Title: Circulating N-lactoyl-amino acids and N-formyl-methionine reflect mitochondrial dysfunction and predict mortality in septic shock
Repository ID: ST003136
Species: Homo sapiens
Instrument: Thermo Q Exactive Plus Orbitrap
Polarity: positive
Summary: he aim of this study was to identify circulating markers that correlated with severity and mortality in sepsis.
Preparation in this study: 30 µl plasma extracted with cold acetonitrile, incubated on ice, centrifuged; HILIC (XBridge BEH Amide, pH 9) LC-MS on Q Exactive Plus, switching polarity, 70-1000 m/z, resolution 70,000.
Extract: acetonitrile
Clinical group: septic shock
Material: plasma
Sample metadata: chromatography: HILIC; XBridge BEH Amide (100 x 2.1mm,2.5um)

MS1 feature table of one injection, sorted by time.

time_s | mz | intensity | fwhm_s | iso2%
230 | 708.846 | 1.9e5 | 10 | -
230 | 180.102 | 1.9e5 | 8 | -
230 | 700.041 | 1.9e5 | 11 | -
230 | 196.083 | 1.9e5 | 7 | -
230 | 837.523 | 1.9e5 | 8 | -
230 | 859.286 | 1.8e5 | 11 | -
230 | 782.240 | 1.7e5 | 12 | -
230 | 682.029 | 1.7e5 | 10 | -
230 | 700.241 | 1.6e5 | 10 | -
230 | 760.227 | 1.6e5 | 14 | -
230 | 815.259 | 1.6e5 | 11 | -
230 | 781.988 | 1.4e5 | 9 | -
230 | 708.445 | 1.4e5 | 8 | -
230 | 227.040 | 1.4e5 | 9 | -
230 | 237.087 | 1.4e5 | 7 | -
230 | 155.070 | 1.4e5 | 18 | -
230 | 826.015 | 1.3e5 | 10 | -
230 | 892.305 | 1.3e5 | 7 | -
230 | 673.826 | 1.3e5 | 10 | -
230 | 848.280 | 1.3e5 | 24 | -
230 | 178.098 | 1.1e5 | 6 | -
230 | 197.140 | 1.0e5 | 6 | -
230 | 206.102 | 9.8e4 | 7 | -
230 | 126.055 | 9.7e4 | 21 | -
230 | 870.041 | 9.7e4 | 7 | -
230 | 837.022 | 9.4e4 | 7 | -
231 | 246.043 | 1.5e6 | 6 | -
231 | 264.054 | 1.4e6 | 6 | -
231 | 118.065 | 8.5e5 | 6 | -
231 | 146.118 | 6.9e5 | 7 | -
231 | 156.077 | 4.9e5 | 8 | -
231 | 308.018 | 3.7e5 | 7 | -
231 | 337.143 | 2.8e5 | 10 | -
231 | 708.645 | 1.8e5 | 16 | -
231 | 837.273 | 1.8e5 | 8 | -
231 | 717.450 | 1.6e5 | 19 | -
231 | 717.852 | 1.0e5 | 11 | -
231 | 100.022 | 8.8e4 | 5 | -
231 | 656.416 | 7.7e4 | 10 | -
232 | 122.081 | 1.5e6 | 8 | -
232 | 143.107 | 1.2e6 | 5 | -
232 | 346.064 | 1.2e6 | 7 | -
232 | 309.133 | 9.1e5 | 5 | -
232 | 360.069 | 7.0e5 | 4 | -
232 | 298.115 | 5.7e5 | 6 | -
232 | 225.062 | 5.1e5 | 5 | -
232 | 355.114 | 4.3e5 | 5 | -
232 | 269.139 | 4.1e5 | 6 | -
232 | 125.096 | 3.9e5 | 5 | -
232 | 137.046 | 3.5e5 | 6 | -
232 | 166.072 | 3.2e5 | 8 | -
232 | 149.023 | 3.1e5 | 23 | -
232 | 289.060 | 2.7e5 | 8 | -
232 | 161.117 | 2.6e5 | 4 | -
232 | 154.061 | 1.5e5 | 10 | -
232 | 881.549 | 1.3e5 | 7 | -
232 | 89.035 | 1.3e5 | 7 | -
232 | 329.081 | 1.2e5 | 11 | -
232 | 408.179 | 1.1e5 | 7 | -
232 | 510.280 | 7.8e4 | 7 | -
233 | 287.100 | 1.1e6 | 12 | -
233 | 331.115 | 7.9e5 | 5 | -
233 | 257.226 | 7.6e5 | 5 | -
233 | 258.055 | 6.9e5 | 5 | -
233 | 80.948 | 5.7e5 | 14 | -
233 | 173.103 | 5.6e5 | 9 | -
233 | 275.091 | 3.6e5 | 6 | -
233 | 251.075 | 3.4e5 | 10 | -
233 | 332.074 | 3.4e5 | 4 | -
233 | 249.021 | 3.1e5 | 7 | -
233 | 248.076 | 2.9e5 | 6 | -
233 | 104.071 | 2.8e5 | 21 | -
233 | 189.087 | 2.6e5 | 5 | -
233 | 615.556 | 2.2e5 | 16 | -
233 | 197.102 | 2.1e5 | 5 | -
233 | 82.945 | 2.0e5 | 15 | -
233 | 354.191 | 2.0e5 | 4 | -
233 | 379.064 | 1.7e5 | 5 | -
233 | 717.651 | 1.7e5 | 24 | -
233 | 125.071 | 1.6e5 | 30 | -
233 | 288.119 | 1.3e5 | 5 | -
233 | 297.142 | 1.2e5 | 5 | -
233 | 96.922 | 1.2e5 | 14 | -
233 | 726.456 | 1.2e5 | 14 | -
233 | 302.196 | 1.0e5 | 15 | -
233 | 173.129 | 1.0e5 | 6 | -
233 | 210.113 | 9.1e4 | 5 | -
233 | 630.065 | 8.9e4 | 11 | -
233 | 147.003 | 8.5e4 | 7 | -
233 | 291.120 | 7.4e4 | 8 | -
235 | 168.066 | 1.3e6 | 6 | -
235 | 431.182 | 5.4e5 | 5 | -
235 | 206.150 | 4.5e5 | 5 | -
235 | 291.068 | 2.9e5 | 6 | -
235 | 173.165 | 2.3e5 | 5 | -
235 | 431.221 | 1.3e5 | 5 | -
235 | 103.050 | 1.1e5 | 5 | -
235 | 208.101 | 9.1e4 | 6 | -
236 | 171.063 | 7.4e5 | 5 | -
236 | 186.113 | 4.7e5 | 8 | -
236 | 211.069 | 1.2e5 | 6 | -
237 | 152.071 | 5.7e5 | 5 | -
237 | 263.103 | 4.4e5 | 6 | -
237 | 233.107 | 2.7e5 | 10 | -
237 | 285.085 | 2.5e5 | 6 | -
237 | 544.305 | 2.3e5 | 5 | -
237 | 386.059 | 1.8e5 | 6 | -
237 | 313.100 | 1.5e5 | 8 | -
237 | 197.030 | 1.4e5 | 5 | -
237 | 175.054 | 8.7e4 | 6 | -
238 | 183.069 | 1.4e6 | 9 | -
238 | 196.095 | 1.2e6 | 5 | -
238 | 205.051 | 8.2e5 | 6 | -
238 | 238.071 | 3.7e5 | 6 | -
238 | 281.113 | 2.6e5 | 5 | -
238 | 303.095 | 2.3e5 | 5 | -
238 | 232.166 | 2.3e5 | 4 | -
238 | 174.998 | 1.8e5 | 12 | -
238 | 236.998 | 1.6e5 | 14 | -
238 | 156.102 | 1.3e5 | 7 | -
238 | 136.048 | 9.5e4 | 8 | -
238 | 297.088 | 8.0e4 | 6 | -
238 | 165.058 | 7.6e4 | 6 | -
240 | 195.088 | 1.0e5 | 6 | -
241 | 104.992 | 2.3e5 | 10 | -
241 | 542.290 | 2.1e5 | 5 | -
241 | 75.055 | 2.0e5 | 43 | -
241 | 73.076 | 1.8e5 | 5 | -
241 | 534.197 | 1.6e5 | 5 | -
241 | 251.128 | 1.5e5 | 6 | -
242 | 403.085 | 8.1e5 | 5 | -
242 | 428.301 | 7.5e5 | 5 | -
242 | 157.047 | 6.1e5 | 5 | -
242 | 264.070 | 5.6e5 | 6 | -
242 | 176.038 | 3.6e5 | 7 | -
242 | 255.055 | 3.5e5 | 5 | -
242 | 242.088 | 2.6e5 | 6 | -
242 | 88.059 | 2.1e5 | 6 | -
242 | 199.001 | 1.6e5 | 14 | -
242 | 175.086 | 1.5e5 | 5 | -
242 | 280.044 | 1.2e5 | 5 | -
242 | 180.052 | 1.1e5 | 5 | -
242 | 190.098 | 9.3e4 | 9 | -
242 | 359.124 | 8.6e4 | 11 | -
242 | 770.483 | 8.4e4 | 9 | -
242 | 186.124 | 8.3e4 | 7 | -
243 | 132.081 | 6.3e5 | 6 | -
243 | 176.069 | 5.0e5 | 7 | -
243 | 176.128 | 4.8e5 | 12 | -
243 | 462.197 | 4.0e5 | 7 | -
243 | 157.076 | 3.2e5 | 5 | -
243 | 206.095 | 3.1e5 | 6 | -
243 | 615.724 | 3.0e5 | 12 | -
243 | 593.377 | 3.0e5 | 14 | -
243 | 467.152 | 2.5e5 | 5 | -
243 | 630.400 | 2.4e5 | 18 | -
243 | 623.061 | 2.3e5 | 29 | -
243 | 170.060 | 2.2e5 | 5 | -
243 | 138.055 | 1.7e5 | 11 | -
243 | 475.133 | 1.5e5 | 5 | -
243 | 143.073 | 1.4e5 | 5 | -
243 | 925.575 | 1.2e5 | 6 | -
243 | 644.908 | 1.2e5 | 13 | -
243 | 574.222 | 1.1e5 | 13 | -
243 | 743.866 | 1.1e5 | 12 | -
243 | 637.402 | 1.1e5 | 4 | -
243 | 735.462 | 8.3e4 | 16 | -
245 | 560.306 | 1.5e6 | 5 | -
245 | 146.060 | 1.3e6 | 8 | -
245 | 409.187 | 1.2e6 | 6 | -
245 | 257.099 | 7.0e5 | 8 | -
245 | 565.262 | 5.8e5 | 6 | -
245 | 130.065 | 4.4e5 | 7 | -
245 | 242.060 | 3.6e5 | 7 | -
245 | 279.081 | 2.9e5 | 7 | -
245 | 608.052 | 2.7e5 | 11 | -
245 | 574.365 | 2.1e5 | 13 | -
245 | 115.039 | 2.1e5 | 8 | -
245 | 97.028 | 1.9e5 | 6 | -
245 | 117.057 | 1.9e5 | 9 | -
245 | 183.062 | 1.7e5 | 7 | -
245 | 630.733 | 1.3e5 | 18 | -
245 | 195.063 | 1.3e5 | 5 | -
245 | 735.261 | 1.2e5 | 20 | -
245 | 644.740 | 1.1e5 | 5 | -
246 | 433.113 | 1.2e6 | 5 | -
246 | 271.075 | 1.0e6 | 6 | -
246 | 144.102 | 8.3e5 | 6 | -
246 | 293.057 | 7.3e5 | 5 | -
246 | 351.031 | 5.7e5 | 5 | -
246 | 93.070 | 4.3e5 | 5 | -
246 | 164.924 | 3.7e5 | 6 | -
246 | 167.259 | 3.6e5 | 5 | -
246 | 708.358 | 3.4e5 | 5 | -
246 | 303.170 | 3.3e5 | 9 | -
246 | 456.213 | 2.8e5 | 8 | -
246 | 394.995 | 2.7e5 | 5 | -
246 | 453.151 | 2.3e5 | 8 | -
246 | 282.028 | 1.9e5 | 6 | -
246 | 571.363 | 1.8e5 | 9 | -
246 | 726.256 | 1.8e5 | 10 | -
246 | 709.247 | 1.8e5 | 10 | -
246 | 275.074 | 1.7e5 | 11 | -
246 | 630.566 | 1.7e5 | 20 | -
246 | 580.798 | 1.7e5 | 11 | -
246 | 475.171 | 1.3e5 | 12 | -
246 | 586.944 | 9.6e4 | 12 | -
247 | 190.086 | 1.4e6 | 7 | -
247 | 144.081 | 1.0e6 | 9 | -
247 | 517.092 | 9.4e5 | 5 | -
247 | 608.218 | 4.3e5 | 12 | -
247 | 148.076 | 3.5e5 | 7 | -
247 | 303.013 | 3.3e5 | 6 | -
247 | 119.073 | 3.0e5 | 5 | -
247 | 638.203 | 2.8e5 | 9 | -
247 | 299.003 | 2.7e5 | 5 | -
247 | 637.569 | 2.4e5 | 15 | -
247 | 556.688 | 2.1e5 | 10 | -
247 | 104.062 | 2.1e5 | 7 | -
247 | 561.644 | 2.1e5 | 7 | -
247 | 561.786 | 2.1e5 | 16 | -
247 | 367.063 | 1.9e5 | 5 | -
247 | 881.050 | 1.9e5 | 10 | -
247 | 353.170 | 1.8e5 | 8 | -
247 | 667.087 | 1.8e5 | 11 | -
247 | 947.588 | 1.5e5 | 9 | -
247 | 549.064 | 1.4e5 | 7 | -
247 | 262.042 | 1.4e5 | 7 | -
247 | 870.291 | 1.4e5 | 9 | -
247 | 691.436 | 1.4e5 | 9 | -
247 | 761.476 | 1.3e5 | 14 | -
247 | 758.569 | 1.3e5 | 28 | -
247 | 144.982 | 1.3e5 | 44 | -
247 | 779.087 | 1.2e5 | 12 | -
247 | 335.131 | 1.2e5 | 6 | -
247 | 477.213 | 1.2e5 | 14 | -
247 | 568.076 | 1.1e5 | 24 | -
247 | 760.583 | 1.1e5 | 32 | -
248 | 77.038 | 8.5e5 | 7 | -
248 | 207.113 | 7.7e5 | 7 | -
248 | 198.062 | 7.5e5 | 6 | -
248 | 85.028 | 4.9e5 | 6 | -
248 | 102.046 | 3.9e5 | 6 | -
248 | 74.024 | 3.8e5 | 8 | -
248 | 723.881 | 2.9e5 | 6 | -
248 | 115.075 | 2.9e5 | 7 | -
248 | 890.014 | 2.8e5 | 5 | -
248 | 105.070 | 2.7e5 | 7 | -
248 | 580.656 | 2.4e5 | 10 | -
248 | 600.714 | 2.2e5 | 12 | -
248 | 759.286 | 1.7e5 | 7 | -
248 | 623.228 | 1.7e5 | 24 | -
248 | 549.208 | 1.6e5 | 13 | -
248 | 699.639 | 1.6e5 | 6 | -
248 | 616.058 | 1.6e5 | 8 | -
248 | 561.930 | 1.5e5 | 17 | -
248 | 848.778 | 1.5e5 | 9 | -
248 | 574.079 | 1.5e5 | 11 | -
248 | 914.318 | 1.3e5 | 12 | -
248 | 574.510 | 1.3e5 | 15 | -
249 | 94.065 | 1.6e6 | 6 | -
249 | 593.334 | 1.4e6 | 7 | -
249 | 120.077 | 1.3e6 | 7 | -
249 | 136.076 | 1.2e6 | 7 | -
249 | 247.048 | 7.5e5 | 6 | -
249 | 166.159 | 7.4e5 | 7 | -
249 | 160.097 | 6.7e5 | 7 | -
249 | 253.056 | 5.6e5 | 7 | -
249 | 120.045 | 4.5e5 | 6 | -
249 | 702.952 | 4.4e5 | 7 | -
249 | 319.069 | 4.4e5 | 3 | -
249 | 120.125 | 3.6e5 | 7 | -
249 | 470.095 | 3.6e5 | 8 | -
249 | 275.124 | 2.9e5 | 6 | -
249 | 685.923 | 2.7e5 | 5 | -
249 | 534.233 | 2.6e5 | 7 | -
249 | 316.114 | 2.6e5 | 5 | -
249 | 163.086 | 2.5e5 | 7 | -
249 | 513.299 | 2.4e5 | 6 | -
249 | 174.055 | 2.3e5 | 6 | -
249 | 516.274 | 2.1e5 | 5 | -
249 | 116.107 | 2.0e5 | 14 | -
249 | 321.181 | 1.7e5 | 8 | -
249 | 652.245 | 1.7e5 | 10 | -
249 | 794.468 | 1.6e5 | 5 | -
249 | 704.949 | 1.5e5 | 5 | -
249 | 430.162 | 1.4e5 | 10 | -
249 | 249.102 | 1.3e5 | 8 | -
249 | 176.139 | 1.3e5 | 13 | -
249 | 645.241 | 1.2e5 | 14 | -
249 | 380.256 | 1.2e5 | 16 | -
250 | 490.286 | 1.2e6 | 3 | -
250 | 149.019 | 7.1e5 | 6 | -
250 | 534.312 | 6.7e5 | 5 | -
250 | 86.060 | 5.5e5 | 5 | -
250 | 707.907 | 4.6e5 | 6 | -
250 | 296.149 | 4.2e5 | 9 | -
250 | 173.092 | 3.9e5 | 8 | -
250 | 646.416 | 3.1e5 | 6 | -
250 | 228.027 | 2.9e5 | 6 | -
250 | 158.118 | 2.7e5 | 7 | -
250 | 371.123 | 2.1e5 | 5 | -
250 | 319.172 | 1.8e5 | 5 | -
250 | 226.082 | 1.8e5 | 9 | -
250 | 586.038 | 1.5e5 | 5 | -
250 | 323.160 | 1.3e5 | 6 | -
250 | 593.879 | 1.2e5 | 10 | -
251 | 154.061 | 7.9e5 | 5 | -
251 | 261.095 | 4.5e5 | 7 | -
251 | 276.108 | 4.3e5 | 5 | -
251 | 263.110 | 2.0e5 | 14 | -
251 | 451.136 | 1.9e5 | 13 | -
251 | 397.111 | 1.5e5 | 7 | -
253 | 446.259 | 1.6e6 | 6 | -
253 | 284.064 | 7.0e5 | 6 | -
253 | 326.146 | 2.9e5 | 7 | -
253 | 248.113 | 2.4e5 | 7 | -
253 | 451.215 | 1.7e5 | 7 | -
253 | 223.021 | 1.5e5 | 6 | -
253 | 655.812 | 1.3e5 | 6 | -
253 | 153.066 | 1.0e5 | 10 | -
253 | 655.296 | 9.8e4 | 7 | -
253 | 607.313 | 7.9e4 | 5 | -
254 | 273.048 | 7.4e5 | 6 | -
254 | 311.117 | 4.8e5 | 5 | -
254 | 800.847 | 3.9e5 | 8 | -
254 | 407.189 | 3.7e5 | 6 | -
254 | 312.117 | 2.1e5 | 9 | -
254 | 86.070 | 1.8e5 | 3 | -
254 | 589.302 | 1.6e5 | 6 | -
254 | 191.081 | 1.4e5 | 7 | -
254 | 104.768 | 1.3e5 | 5 | -
254 | 964.922 | 1.3e5 | 6 | -
255 | 100.993 | 1.2e6 | 3 | -
255 | 363.162 | 8.7e5 | 5 | -
255 | 86.099 | 7.8e5 | 6 | -
255 | 985.946 | 6.3e5 | 6 | -
255 | 502.117 | 4.3e5 | 12 | -
255 | 217.118 | 4.0e5 | 6 | -
255 | 158.093 | 3.8e5 | 8 | -
255 | 981.950 | 3.4e5 | 6 | -
255 | 100.991 | 2.2e5 | 5 | -
255 | 341.180 | 1.8e5 | 5 | -
255 | 489.299 | 1.7e5 | 6 | -
255 | 75.031 | 1.6e5 | 5 | -
255 | 150.077 | 1.4e5 | 8 | -
255 | 86.123 | 1.4e5 | 6 | -
255 | 620.399 | 1.4e5 | 7 | -
255 | 208.117 | 1.3e5 | 13 | -
255 | 86.087 | 1.2e5 | 6 | -
255 | 572.270 | 1.1e5 | 6 | -
255 | 86.069 | 1.1e5 | 6 | -
255 | 564.527 | 8.8e4 | 8 | -
255 | 73.028 | 7.7e4 | 5 | -
256 | 366.187 | 1.3e6 | 6 | -
256 | 319.136 | 1.3e6 | 5 | -
256 | 154.084 | 8.0e5 | 7 | -
256 | 184.064 | 6.0e5 | 6 | -
256 | 173.129 | 5.5e5 | 7 | -
256 | 101.105 | 3.8e5 | 5 | -
256 | 402.285 | 3.3e5 | 7 | -
256 | 400.171 | 2.8e5 | 7 | -
256 | 630.399 | 1.6e5 | 9 | -
256 | 88.317 | 1.5e5 | 9 | -
256 | 131.277 | 1.4e5 | 7 | -
256 | 507.148 | 1.1e5 | 9 | -
256 | 130.123 | 1.0e5 | 8 | -
256 | 376.511 | 7.3e4 | 5 | -
257 | 103.050 | 5.3e5 | 7 | -
257 | 235.092 | 4.6e5 | 7 | -
257 | 297.154 | 4.5e5 | 5 | -
257 | 190.107 | 3.2e5 | 10 | -
257 | 230.139 | 2.6e5 | 8 | -
257 | 427.207 | 2.2e5 | 6 | -
257 | 313.931 | 1.9e5 | 6 | -
257 | 132.933 | 1.7e5 | 7 | -
257 | 198.719 | 1.4e5 | 7 | -
257 | 898.935 | 1.2e5 | 6 | -
257 | 217.082 | 1.0e5 | 6 | -
257 | 479.202 | 1.0e5 | 17 | -
257 | 818.887 | 9.0e4 | 5 | -
257 | 659.804 | 8.9e4 | 6 | -
258 | 212.103 | 1.2e6 | 6 | -
258 | 88.318 | 1.1e6 | 7 | -
258 | 258.054 | 1.0e6 | 5 | -
258 | 88.431 | 8.1e5 | 3 | -
258 | 90.055 | 2.9e5 | 7 | -
258 | 132.066 | 2.9e5 | 5 | -
258 | 560.307 | 2.9e5 | 7 | -
258 | 891.942 | 2.5e5 | 6 | -
258 | 86.539 | 2.4e5 | 7 | -
258 | 317.091 | 2.4e5 | 6 | -
258 | 558.882 | 1.6e5 | 8 | -
258 | 837.891 | 1.5e5 | 5 | -
258 | 386.984 | 1.2e5 | 6 | -
258 | 286.061 | 1.2e5 | 11 | -
258 | 390.090 | 1.1e5 | 6 | -
258 | 640.369 | 1.0e5 | 6 | -
258 | 632.194 | 9.4e4 | 8 | -
258 | 306.137 | 9.0e4 | 5 | -
